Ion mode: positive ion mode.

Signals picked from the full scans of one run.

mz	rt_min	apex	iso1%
659.570	17.71	5.4e1	-
1178.674	17.71	5.3e1	-
684.580	17.71	5.3e1	-
573.463	17.71	4.1e1	-
614.505	17.71	3.9e1	-
1414.535	17.71	3.2e1	-
977.683	17.71	2.8e1	-
556.536	17.71	2.2e1	-
592.526	17.72	8.3e1	-
469.896	17.72	7.5e1	-
633.543	17.72	6.3e1	-
614.510	17.72	5.5e1	-
671.563	17.72	5.2e1	-
738.639	17.72	4.6e1	-
1314.635	17.72	4.2e1	-
822.462	17.72	4.0e1	-
1081.711	17.72	3.8e1	-
496.451	17.72	2.9e1	-
648.584	17.72	8.4e1	-
602.510	17.72	5.8e1	-
631.530	17.72	5.5e1	-
945.753	17.72	5.1e1	-
642.546	17.72	4.7e1	-
589.494	17.72	4.6e1	-
825.634	17.72	3.1e1	-
1221.615	17.72	2.5e1	-
955.692	17.72	1.4e1	-
1110.698	17.73	6.8e1	-
637.579	17.73	6.5e1	-
593.524	17.73	6.0e1	-
540.504	17.73	6.0e1	-
641.527	17.73	4.7e1	-
563.487	17.73	4.3e1	-
717.623	17.73	3.6e1	-
546.457	17.73	3.4e1	-
596.550	17.74	8.2e1	-
647.567	17.74	6.4e1	-
714.624	17.74	5.2e1	-
567.530	17.74	5.2e1	-
726.618	17.74	3.6e1	-
742.634	17.74	3.6e1	-
740.639	17.74	3.4e1	-
854.727	17.74	2.0e1	-
630.533	17.75	8.0e1	-
582.544	17.75	7.1e1	-
645.561	17.75	6.6e1	-
567.519	17.75	5.8e1	-
609.558	17.75	5.7e1	-
628.525	17.75	5.4e1	-
615.503	17.75	5.2e1	-
654.572	17.75	5.1e1	-
669.553	17.75	4.9e1	-
656.546	17.75	4.8e1	-
560.471	17.75	4.7e1	-
666.757	17.75	4.4e1	-
553.498	17.75	4.4e1	-
551.496	17.75	4.2e1	-
745.608	17.75	3.1e1	-
531.422	17.75	2.0e1	-
567.853	17.75	1.8e1	-
630.548	17.76	7.0e1	-
550.490	17.76	6.9e1	-
623.562	17.76	6.2e1	-
537.871	17.76	4.9e1	-
627.511	17.76	4.3e1	-
709.603	17.76	4.1e1	-
510.466	17.76	4.1e1	-
586.483	17.76	3.4e1	-
534.472	17.76	3.4e1	-
528.511	17.76	2.2e1	-
660.580	17.77	8.2e1	-
576.496	17.77	6.7e1	-
673.828	17.77	6.5e1	-
562.482	17.77	5.8e1	-
657.559	17.77	5.4e1	-
565.498	17.77	5.0e1	-
413.245	17.77	3.7e1	-
569.541	17.77	3.2e1	-
539.491	17.77	3.1e1	-
558.453	17.77	2.6e1	-
737.670	17.77	2.5e1	-
514.496	17.77	1.7e1	-
652.607	17.77	8.3e1	-
688.600	17.77	7.5e1	-
526.494	17.77	4.7e1	-
573.461	17.77	4.7e1	-
522.454	17.77	4.4e1	-
730.634	17.77	4.2e1	-
687.575	17.77	4.1e1	-
533.430	17.77	3.4e1	-
506.430	17.77	2.9e1	-
804.734	17.77	1.6e1	-
578.520	17.78	8.2e1	-
676.605	17.78	7.9e1	-
559.449	17.78	3.7e1	-
512.480	17.78	3.4e1	-
215.122	17.78	2.5e1	-
644.554	17.79	6.7e1	-
672.577	17.79	6.6e1	-
702.625	17.79	5.9e1	-
642.537	17.79	5.4e1	-
129.992	17.79	4.2e1	-
600.497	17.79	4.1e1	-
527.805	17.81	6.5e1	-
101.015	17.82	3.1e1	-
313.887	17.83	4.7e1	-
260.883	17.83	3.6e1	-
360.801	17.83	1.7e1	-
370.815	17.83	6.0e1	-
183.964	17.83	5.1e1	-
358.797	17.83	5.1e1	-
475.690	17.83	2.7e1	-
609.598	17.83	2.1e1	-
165.983	17.84	7.1e1	-
158.003	17.84	7.1e1	-
159.961	17.86	4.1e1	-
130.009	17.86	2.8e1	-
108.966	17.86	2.2e1	-
139.465	17.87	2.0e1	-
145.934	17.88	4.5e1	-
458.711	17.88	3.8e1	-
446.686	17.88	3.3e1	-
429.721	17.88	3.2e1	-
283.897	17.88	2.6e1	-
211.888	17.88	2.1e1	-
396.717	17.88	6.7e1	-
353.815	17.88	6.2e1	-
253.901	17.88	6.2e1	-
124.958	17.88	2.6e1	-
131.935	17.89	7.1e1	-
174.957	17.89	4.2e1	-
172.956	17.90	6.6e1	-
293.850	17.90	2.6e1	-
102.017	17.90	1.9e1	-
358.791	17.91	3.2e1	-
391.761	17.91	2.3e1	-
130.012	17.92	3.2e1	-
291.846	17.92	1.7e1	-
143.047	17.92	1.5e1	-
112.963	17.93	6.4e1	-
156.967	17.93	5.6e1	-
110.523	17.93	3.4e1	-
494.774	17.94	3.0e1	-
420.767	17.94	2.7e1	-
169.977	17.94	6.5e1	-
149.952	17.94	5.3e1	-
159.967	17.95	6.7e1	-
409.755	17.95	1.9e1	-
127.459	17.95	1.7e1	-
142.966	17.96	6.0e1	-
114.972	17.96	5.6e1	-
109.025	17.96	2.0e1	-
183.991	17.97	2.0e1	-
147.971	17.98	6.8e1	-
144.984	17.99	3.1e1	-
155.987	17.99	2.4e1	-
223.899	17.99	1.6e1	-
142.964	18.00	6.1e1	-
236.939	18.01	2.5e1	-
133.973	18.01	2.2e1	-
125.473	18.01	1.9e1	-
171.994	18.02	6.0e1	-
309.828	18.02	2.8e1	-
131.975	18.02	2.5e1	-
304.876	18.03	2.4e1	-
412.740	18.03	1.5e1	-
114.970	18.04	7.3e1	-
338.827	18.04	3.4e1	-
131.970	18.04	2.4e1	-
136.463	18.04	1.6e1	-
242.875	18.04	1.4e1	-
334.859	18.05	5.3e1	-
305.858	18.05	3.8e1	-
455.739	18.05	1.9e1	-
206.425	18.05	1.9e1	-
223.905	18.05	1.8e1	-
129.958	18.05	1.6e1	-
230.883	18.05	1.4e1	-
241.878	18.06	4.7e1	-
115.971	18.06	4.0e1	-
127.459	18.06	1.6e1	-
310.835	18.07	3.8e1	-
185.957	18.07	3.7e1	-
156.973	18.07	3.2e1	-
108.966	18.07	1.4e1	-
193.917	18.08	8.0e1	-
427.743	18.08	1.4e1	-
142.962	18.09	6.7e1	-
303.881	18.09	2.3e1	-
144.937	18.09	1.6e1	-
165.448	18.10	3.8e1	-
145.931	18.10	3.1e1	-
169.982	18.10	2.5e1	-
140.999	18.10	1.8e1	-
112.959	18.10	4.4e1	-
414.719	18.10	3.9e1	-
100.513	18.11	1.7e1	-
276.890	18.12	2.5e1	-
363.769	18.13	3.5e1	-
143.961	18.14	3.8e1	-
